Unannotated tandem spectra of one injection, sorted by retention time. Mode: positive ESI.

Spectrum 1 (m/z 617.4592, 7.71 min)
617.457;999
584.370;180
578.345;203
577.327;207
468.301;230
310.315;203
286.197;184
247.031;207
240.960;310
135.003;180

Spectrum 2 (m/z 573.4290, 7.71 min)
573.435;999
570.368;129
566.250;153
555.203;119
524.339;121
489.400;121
350.947;145
190.993;121
172.114;132
129.997;155

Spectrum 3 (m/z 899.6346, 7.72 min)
679.425;238
539.416;358
538.396;871
537.394;999
445.256;261
421.105;211
268.970;220
265.965;206
226.805;225
154.161;270

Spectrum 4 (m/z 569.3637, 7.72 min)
569.362;982
567.558;799
311.294;999
296.895;782
213.154;749
206.944;816
185.895;932
172.972;782
159.968;866
107.968;766

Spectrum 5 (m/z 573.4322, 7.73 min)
573.434;999
570.391;157
569.987;202
553.689;164
481.891;183
240.959;206
184.890;167
128.955;186
123.084;170
99.046;161

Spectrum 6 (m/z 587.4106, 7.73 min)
587.413;999
583.869;225
568.629;254
554.724;196
523.266;216
461.729;200
361.252;196
331.266;196
310.321;204
158.965;350

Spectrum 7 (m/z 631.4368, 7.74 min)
631.439;999
629.394;369
600.871;475
543.420;425
456.318;411
340.375;354
294.933;369
165.090;326
132.993;397
107.968;312

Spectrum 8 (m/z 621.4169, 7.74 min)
621.418;999
618.357;215
617.860;215
579.332;206
577.343;242
411.157;202
386.251;202
340.359;229
247.106;206
242.946;242

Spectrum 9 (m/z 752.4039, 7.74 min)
712.379;238
711.370;411
710.383;896
709.380;999
694.349;308
693.342;284
670.871;222
407.232;222
239.088;284
158.965;354

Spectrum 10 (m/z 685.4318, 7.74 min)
685.435;999
682.780;365
648.340;452
416.884;349
297.279;333
279.206;325
275.091;341
173.118;333
173.082;516
116.051;380

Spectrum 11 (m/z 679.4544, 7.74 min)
679.453;999
677.473;635
648.355;407
641.436;314
554.687;350
407.200;307
406.907;321
349.263;407
217.106;314
172.109;392

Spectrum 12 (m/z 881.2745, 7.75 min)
475.100;80
474.106;180
473.103;674
472.109;275
471.107;999
288.035;52
286.036;53
173.120;79
172.116;550
116.053;181

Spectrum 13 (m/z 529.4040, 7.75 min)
529.409;999
340.184;153
269.195;122
240.191;132
207.098;119
207.073;125
158.965;125
143.027;200
140.141;153
129.986;125

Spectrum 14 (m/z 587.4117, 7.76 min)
587.414;999
584.385;102
488.929;98
475.277;94
447.114;96
389.202;94
233.134;100
213.119;100
209.022;90
156.949;108

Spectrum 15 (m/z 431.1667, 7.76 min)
429.316;455
428.323;400
373.251;400
367.189;366
312.302;855
311.293;655
252.868;400
172.118;999
169.912;377
128.154;500

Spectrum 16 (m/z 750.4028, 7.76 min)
712.401;353
711.384;569
710.377;369
709.377;999
695.342;522
524.240;204
378.197;200
338.143;223
297.816;254
132.989;200

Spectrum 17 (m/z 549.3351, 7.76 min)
489.317;569
357.137;558
261.109;534
247.933;639
225.073;558
207.068;999
183.064;593
180.079;511
161.058;523
120.971;546

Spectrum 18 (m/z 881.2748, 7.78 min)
475.103;159
474.106;167
473.104;926
472.109;317
471.107;999
286.037;121
268.023;68
173.120;86
172.116;658
116.054;225

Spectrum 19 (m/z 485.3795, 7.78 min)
485.385;999
483.328;128
454.267;125
355.728;156
331.163;170
329.189;153
298.336;128
298.295;170
174.149;198
130.990;160

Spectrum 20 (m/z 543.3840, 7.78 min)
543.387;999
540.848;101
540.354;107
497.397;101
466.338;101
415.256;124
353.333;107
293.877;124
215.123;114
124.088;104

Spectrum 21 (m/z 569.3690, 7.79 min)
567.861;323
567.368;999
567.306;433
545.324;382
255.069;367
247.062;382
208.122;345
158.963;426
155.963;323
145.012;389

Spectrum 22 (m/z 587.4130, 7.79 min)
587.411;999
584.659;403
310.309;528
308.092;423
282.258;403
226.961;413
169.047;403
158.967;500
158.937;403
123.038;432

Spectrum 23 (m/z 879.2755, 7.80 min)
474.108;84
473.104;417
472.108;301
471.105;999
286.041;83
268.024;118
173.120;66
172.117;470
128.145;67
116.055;60

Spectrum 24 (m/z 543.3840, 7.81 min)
543.389;999
541.381;395
540.867;282
414.227;277
305.134;209
261.824;209
200.871;293
157.139;226
145.960;282
135.005;226

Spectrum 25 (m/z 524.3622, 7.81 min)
524.362;999
521.779;114
283.267;108
264.128;108
200.857;111
186.041;108
180.146;121
155.075;114
107.050;124
95.049;111

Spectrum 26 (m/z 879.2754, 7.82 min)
473.110;493
472.111;244
471.107;958
286.038;276
268.027;153
237.862;101
173.120;230
172.117;999
128.144;127
116.053;369

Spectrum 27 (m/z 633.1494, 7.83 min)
633.154;999
631.450;302
608.713;257
543.439;208
539.646;224
382.876;220
359.020;212
226.952;269
202.898;224
184.895;371

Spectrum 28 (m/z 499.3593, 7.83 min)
496.799;641
496.324;999
433.219;659
369.198;697
320.865;659
226.946;697
204.156;942
164.981;678
139.002;848
137.101;924

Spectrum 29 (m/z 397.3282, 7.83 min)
394.205;749
336.816;708
311.223;728
310.003;999
278.795;812
251.181;895
251.008;999
210.094;832
184.882;936
142.937;687

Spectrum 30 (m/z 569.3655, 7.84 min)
569.363;851
567.363;999
566.226;666
517.523;678
371.193;604
313.958;740
241.934;592
215.129;629
158.971;592
124.049;555

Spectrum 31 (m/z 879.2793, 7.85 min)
475.099;130
474.102;154
473.102;595
472.107;232
471.107;999
270.028;154
174.115;107
173.121;111
172.117;526
116.053;176

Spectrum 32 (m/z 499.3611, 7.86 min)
499.358;999
497.332;330
496.841;389
483.413;330
454.318;316
292.215;360
232.129;309
226.951;309
184.903;301
165.062;330

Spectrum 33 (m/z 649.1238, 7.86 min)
647.435;933
647.373;868
579.382;803
514.959;852
395.205;933
367.262;803
316.339;803
260.894;868
229.149;999
197.120;901

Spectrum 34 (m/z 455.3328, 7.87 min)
452.514;755
388.238;666
387.172;644
384.236;977
301.152;666
257.309;888
251.172;755
184.887;888
179.103;844
162.122;999

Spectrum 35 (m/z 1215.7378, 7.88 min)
1215.747;999
1174.562;349
846.627;302
535.258;329
437.850;315
380.221;315
362.938;295
260.930;429
257.041;322
106.951;322

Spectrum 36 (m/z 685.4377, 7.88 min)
685.433;989
681.508;443
676.669;453
655.354;433
643.496;577
357.063;474
330.889;453
311.300;999
297.293;536
128.956;422

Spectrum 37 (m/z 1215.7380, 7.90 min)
1215.755;999
1158.940;219
854.899;193
487.382;210
483.821;206
265.961;193
226.951;342
218.929;232
178.045;232
158.965;245

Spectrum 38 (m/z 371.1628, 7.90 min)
369.430;449
368.425;999
367.228;162
325.344;227
306.167;153
305.151;194
289.199;166
283.303;204
233.107;194
164.922;194

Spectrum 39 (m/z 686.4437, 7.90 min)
686.445;999
683.953;137
418.834;143
415.979;137
350.735;140
226.959;247
213.024;158
197.878;137
195.088;152
129.990;180

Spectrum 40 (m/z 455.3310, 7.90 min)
455.328;999
453.450;358
453.238;302
439.326;302
437.164;283
339.331;537
301.128;302
255.042;424
252.872;311
184.895;358

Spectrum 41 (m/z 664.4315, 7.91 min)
664.439;999
662.475;102
661.489;129
661.454;146
585.512;103
390.292;105
383.398;102
311.296;240
283.267;148
261.824;100

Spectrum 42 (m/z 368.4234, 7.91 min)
368.427;999
352.216;94
352.187;80
324.340;77
282.275;104
282.198;97
264.184;80
162.046;119
119.079;106
95.084;87

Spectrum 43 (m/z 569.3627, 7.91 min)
567.440;676
567.375;999
566.322;891
549.377;707
370.217;661
312.282;676
311.296;860
310.319;737
226.951;753
96.933;784

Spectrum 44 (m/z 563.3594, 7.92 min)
561.397;848
560.380;860
391.214;999
369.209;999
281.085;721
226.962;911
197.084;721
181.133;658
142.937;556
128.953;531

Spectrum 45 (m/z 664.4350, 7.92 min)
664.440;999
465.221;115
312.298;115
311.296;223
283.263;283
253.879;120
217.106;113
200.952;117
144.074;115
124.124;129

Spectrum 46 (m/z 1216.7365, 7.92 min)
1216.739;999
1144.833;260
939.544;280
839.747;260
784.763;260
447.889;253
430.893;346
226.953;832
216.916;260
112.072;286

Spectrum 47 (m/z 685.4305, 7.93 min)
685.432;999
682.447;698
658.331;566
604.438;541
311.276;686
297.279;541
282.271;541
233.906;541
188.096;662
144.019;614

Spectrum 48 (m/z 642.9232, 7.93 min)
642.922;999
640.610;111
640.416;105
633.181;96
620.346;101
586.999;101
477.314;197
430.881;94
283.266;163
255.234;94

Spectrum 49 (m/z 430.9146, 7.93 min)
368.949;430
312.293;999
311.293;327
305.804;364
295.233;514
281.145;336
226.973;420
185.892;392
129.989;467
129.070;439

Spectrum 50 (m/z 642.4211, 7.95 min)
642.426;999
584.404;157
472.254;177
412.135;179
313.887;141
283.262;331
175.098;155
166.087;157
150.887;144
144.080;146

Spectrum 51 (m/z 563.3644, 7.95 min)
563.371;999
561.402;584
560.434;306
503.318;240
490.766;226
473.342;264
472.877;259
369.194;240
239.101;283
227.201;297

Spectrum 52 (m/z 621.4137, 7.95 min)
621.415;999
619.471;137
619.404;118
618.350;118
577.346;135
555.962;135
407.104;120
377.303;108
339.165;102
311.286;199

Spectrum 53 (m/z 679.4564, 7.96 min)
679.457;999
677.180;221
676.473;230
642.914;274
617.398;307
399.303;245
396.274;226
243.944;230
182.897;245
100.027;250

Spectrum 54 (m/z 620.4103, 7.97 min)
620.410;999
618.416;116
617.451;90
598.854;88
579.320;73
575.370;69
515.302;73
384.216;70
311.301;72
186.952;80

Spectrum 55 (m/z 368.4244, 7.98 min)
368.427;999
365.662;182
325.326;186
324.327;309
323.118;186
282.281;159
252.261;177
237.120;191
162.130;164
150.138;159

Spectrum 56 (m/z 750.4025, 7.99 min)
748.507;64
747.514;72
712.384;154
711.384;512
710.379;433
709.381;999
695.356;139
694.354;109
693.348;257
598.389;67

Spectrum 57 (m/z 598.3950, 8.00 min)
598.397;999
526.307;59
365.285;65
365.226;60
282.141;57
257.111;57
225.124;71
179.002;59
177.058;70
122.024;63

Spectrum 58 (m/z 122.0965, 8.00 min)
122.093;527
120.082;217
107.072;999
106.067;635

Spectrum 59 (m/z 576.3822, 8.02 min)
576.384;999
574.545;65
573.438;102
565.943;75
543.700;66
541.359;59
430.308;59
371.159;79
177.117;61
123.098;58

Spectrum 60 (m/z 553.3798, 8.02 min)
553.387;999
551.633;113
551.305;108
550.626;330
296.334;74
265.966;75
183.175;88
163.108;79
133.088;71
128.107;71

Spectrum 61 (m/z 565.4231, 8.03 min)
565.431;263
563.375;999
523.959;115
503.330;129
479.292;136
433.658;124
364.867;124
352.411;122
282.283;154
183.811;115

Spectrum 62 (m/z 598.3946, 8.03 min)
598.401;999
596.361;252
595.382;420
533.349;230
437.105;243
434.255;261
350.288;239
324.329;256
312.326;318
122.095;221

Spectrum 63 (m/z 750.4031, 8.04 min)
712.382;226
711.379;407
710.385;474
709.381;999
695.350;114
694.354;95
693.349;232
653.323;70
489.201;51
387.206;64

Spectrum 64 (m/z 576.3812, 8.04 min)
574.386;684
573.424;999
573.391;616
553.316;643
455.335;780
224.954;766
217.923;602
182.941;629
158.963;616
133.102;643

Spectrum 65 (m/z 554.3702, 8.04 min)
554.376;999
551.632;100
551.377;76
394.249;60
360.867;66
338.916;67
313.242;65
301.104;59
255.245;67
184.887;65

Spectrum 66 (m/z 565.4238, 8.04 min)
563.369;999
562.860;153
542.957;153
542.299;159
473.315;162
371.209;159
293.882;170
282.290;167
247.899;156
224.876;159

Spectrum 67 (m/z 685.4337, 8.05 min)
685.438;999
651.925;247
463.190;247
221.084;247
191.040;258
173.077;263
151.032;263
149.042;242
147.071;279
130.093;311

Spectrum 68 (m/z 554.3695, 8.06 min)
554.376;999
552.382;190
551.633;309
551.364;136
548.163;150
470.979;139
283.264;167
255.232;139
164.146;133
120.987;142

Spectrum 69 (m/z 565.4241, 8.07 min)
565.423;670
563.375;999
532.306;340
382.342;290
331.769;296
331.182;273
319.195;257
282.276;273
155.087;324
97.078;301

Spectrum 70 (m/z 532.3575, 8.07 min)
532.355;999
530.393;124
530.334;137
496.307;124
495.300;399
482.652;127
255.050;127
252.876;145
226.955;127
226.215;130

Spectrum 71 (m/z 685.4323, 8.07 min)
685.437;999
683.920;212
649.365;212
413.262;234
341.022;333
314.207;268
301.131;251
297.207;216
289.043;216
201.099;221

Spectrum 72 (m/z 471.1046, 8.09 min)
362.191;612
361.195;895
305.137;497
249.069;595
172.116;745
147.116;595
139.103;364
128.143;318
117.057;704
116.054;999

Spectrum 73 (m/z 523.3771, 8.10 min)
521.474;656
441.242;671
419.249;671
371.147;999
336.162;699
252.869;671
184.889;628
179.066;628
130.154;742
98.967;714

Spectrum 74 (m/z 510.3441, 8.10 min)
510.343;999
466.244;518
266.274;490
240.099;481
224.023;500
172.112;688
138.063;462
134.088;462
128.967;462
123.096;509

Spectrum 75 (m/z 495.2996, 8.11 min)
495.301;999
493.332;93
390.457;63
337.383;80
292.685;63
251.087;75
184.892;67
158.965;109
156.137;65
146.929;67

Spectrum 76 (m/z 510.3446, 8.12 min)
510.348;999
507.345;619
407.193;365
238.981;357
219.863;349
184.888;404
172.117;357
155.196;507
122.095;769
105.076;373

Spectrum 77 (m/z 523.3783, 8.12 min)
523.380;999
489.340;384
488.855;418
404.123;376
371.167;384
323.155;640
298.372;427
252.875;376
237.120;418
184.886;598

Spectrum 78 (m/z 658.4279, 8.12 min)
658.421;999
599.401;274
598.405;768
546.309;322
524.155;259
486.267;283
292.151;351
274.146;331
192.940;264
133.065;255

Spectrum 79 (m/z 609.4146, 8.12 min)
609.417;999
519.323;271
329.237;250
328.233;250
320.874;271
283.257;430
255.242;282
242.973;250
149.128;250
136.113;298

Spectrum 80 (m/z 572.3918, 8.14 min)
572.396;999
512.377;380
461.271;264
460.270;357
400.249;196
288.112;248
248.126;288
220.132;410
202.127;251
124.116;214

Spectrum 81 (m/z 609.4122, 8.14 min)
609.417;999
607.432;138
607.379;146
441.228;155
311.321;146
310.309;100
283.263;269
283.038;123
243.122;98
107.962;102

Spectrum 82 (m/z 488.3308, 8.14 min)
488.337;999
458.687;718
435.235;827
316.807;609
303.152;656
184.900;656
175.033;624
148.941;593
146.100;874
140.141;624

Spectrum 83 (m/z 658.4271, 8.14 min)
656.911;863
656.439;494
599.419;715
575.772;705
441.189;558
385.193;621
274.153;999
252.888;515
228.134;515
156.979;526

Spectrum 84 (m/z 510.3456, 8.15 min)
507.341;999
482.273;674
469.336;549
384.670;562
301.149;524
284.799;562
276.812;662
184.882;637
171.903;512
142.937;500

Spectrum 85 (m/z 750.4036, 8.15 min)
712.381;155
711.382;471
710.386;432
709.383;999
696.360;61
695.352;145
694.358;121
693.350;220
653.320;53
387.210;52

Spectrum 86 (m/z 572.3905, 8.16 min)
572.395;999
513.363;246
512.376;293
460.260;733
400.251;241
317.175;255
288.123;346
266.144;385
248.125;260
175.113;415

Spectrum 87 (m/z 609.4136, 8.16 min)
607.354;749
563.403;631
464.317;631
369.215;841
328.064;697
283.255;999
281.057;657
252.874;631
239.103;697
107.974;618

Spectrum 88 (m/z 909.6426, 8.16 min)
909.649;999
605.355;71
476.329;71
362.913;130
334.326;77
269.254;67
232.193;73
226.952;111
196.980;66
158.966;106

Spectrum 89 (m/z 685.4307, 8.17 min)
685.433;999
683.436;150
681.877;152
625.429;123
371.163;140
341.015;157
310.778;130
225.045;160
221.972;118
221.078;238

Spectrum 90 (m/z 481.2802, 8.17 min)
481.286;999
413.266;133
351.230;136
326.023;133
307.799;139
301.152;133
267.269;157
205.096;136
176.111;139
107.966;130

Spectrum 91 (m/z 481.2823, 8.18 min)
481.287;999
479.247;240
439.312;262
328.110;272
301.134;224
236.981;219
213.014;283
208.067;230
176.111;246
167.114;219

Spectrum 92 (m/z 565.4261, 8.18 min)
565.425;999
563.454;256
563.378;765
562.558;156
562.393;221
550.710;156
184.897;152
181.045;149
173.095;191
129.988;149

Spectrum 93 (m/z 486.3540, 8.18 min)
486.357;999
429.320;244
377.189;272
375.234;339
374.230;566
256.103;239
234.948;244
226.943;266
219.108;333
129.992;488

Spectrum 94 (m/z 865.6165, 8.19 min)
865.624;999
862.566;132
646.724;101
495.876;93
418.828;95
357.140;101
302.126;105
256.221;99
226.952;103
158.963;150

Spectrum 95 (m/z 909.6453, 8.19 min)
909.643;999
523.361;234
402.922;180
385.262;191
330.247;191
312.312;183
265.967;234
226.953;312
199.055;183
184.892;219

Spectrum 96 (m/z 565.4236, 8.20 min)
565.427;999
563.376;911
562.868;273
450.289;217
302.061;199
297.996;240
248.899;214
240.962;240
226.953;284
158.971;406

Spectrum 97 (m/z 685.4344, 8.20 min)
685.438;999
683.555;77
370.373;85
356.077;72
318.189;74
297.272;74
294.943;80
243.947;72
239.079;75
217.840;82

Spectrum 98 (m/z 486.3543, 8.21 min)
438.237;535
375.246;511
374.219;808
310.314;476
262.107;999
205.098;511
136.110;571
129.999;523
127.039;666
122.095;630

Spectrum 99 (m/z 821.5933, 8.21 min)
821.599;999
818.487;53
576.157;54
548.810;45
435.076;49
244.990;49
229.086;63
216.928;47
158.093;49
129.986;50

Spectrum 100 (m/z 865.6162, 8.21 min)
865.623;999
861.581;178
798.353;175
797.926;156
481.241;156
427.911;156
264.931;146
213.012;159
173.152;159
158.962;293

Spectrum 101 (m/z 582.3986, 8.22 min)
582.407;999
580.499;120
534.977;101
446.546;96
414.105;103
387.277;92
343.913;88
282.283;160
158.961;148
120.991;107

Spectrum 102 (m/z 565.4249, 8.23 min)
565.419;999
563.384;951
373.148;166
304.210;173
283.283;166
281.291;258
242.920;180
226.954;360
204.122;200
158.965;418

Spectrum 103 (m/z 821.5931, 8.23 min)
821.598;999
512.280;108
479.340;138
465.206;127
437.313;113
370.868;145
291.926;108
261.187;115
226.953;262
216.913;113

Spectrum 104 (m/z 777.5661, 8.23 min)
777.574;999
565.446;55
541.150;63
405.833;65
392.315;61
320.869;55
234.181;54
223.104;65
207.024;63
155.057;54

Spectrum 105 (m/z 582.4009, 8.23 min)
582.404;999
323.255;184
311.305;132
243.932;127
243.131;154
216.096;121
205.047;127
184.889;118
158.967;179
125.089;132

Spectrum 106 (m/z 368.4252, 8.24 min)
368.423;999
359.674;220
353.200;170
350.158;202
324.320;206
284.299;234
283.273;192
186.892;220
186.088;170
142.942;206

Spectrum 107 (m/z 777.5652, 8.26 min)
777.570;999
775.548;106
774.335;73
773.665;82
391.830;78
345.203;76
284.819;103
200.953;76
174.118;71
116.107;100

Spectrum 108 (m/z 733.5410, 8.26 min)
733.546;999
659.135;59
618.391;62
581.258;57
560.016;59
522.166;68
484.202;61
362.919;113
226.954;56
122.099;75

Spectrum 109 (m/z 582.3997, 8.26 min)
582.402;999
380.085;104
315.190;139
283.269;141
273.118;120
253.179;127
227.198;102
226.955;120
177.013;116
175.046;118

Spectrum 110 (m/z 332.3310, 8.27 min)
317.111;457
300.141;425
290.168;351
287.134;393
258.143;298
240.269;712
189.988;468
162.062;489
141.071;425
129.990;999

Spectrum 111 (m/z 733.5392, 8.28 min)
733.543;999
731.424;102
521.229;60
399.208;67
397.421;62
369.853;60
259.902;68
242.840;60
233.180;63
226.949;80

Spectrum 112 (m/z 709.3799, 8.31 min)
709.385;572
707.491;477
707.239;327
707.168;999
706.918;272
693.349;411
661.455;433
495.260;405
371.163;361
141.082;300

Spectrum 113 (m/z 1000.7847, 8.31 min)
665.450;222
663.457;477
608.390;274
607.391;999
552.338;187
551.330;834
496.266;602
495.266;659
440.210;239
340.383;187

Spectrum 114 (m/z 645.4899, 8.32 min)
645.491;999
643.961;86
442.305;83
371.159;116
347.168;118
255.232;80
242.951;112
240.966;90
161.158;81
135.010;92

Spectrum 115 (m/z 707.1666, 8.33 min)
707.167;999
705.588;142
705.505;127
663.448;113
607.388;164
551.330;172
495.261;220
364.183;98
245.894;102
129.994;131

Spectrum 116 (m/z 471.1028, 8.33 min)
412.257;230
361.087;185
284.033;203
255.095;226
236.036;190
204.757;176
181.997;258
172.118;999
142.942;172
116.053;524

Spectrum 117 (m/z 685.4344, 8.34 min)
685.439;999

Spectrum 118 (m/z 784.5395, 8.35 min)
697.968;64
685.453;64
495.268;96
451.300;66
226.954;103
124.087;130
123.094;182
122.097;999
121.853;67
107.074;119

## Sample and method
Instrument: maXis
Material: natural product library compound MLS001049035
Method: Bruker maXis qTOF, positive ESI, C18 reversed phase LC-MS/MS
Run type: standard
Study: NIH Natural Products Library
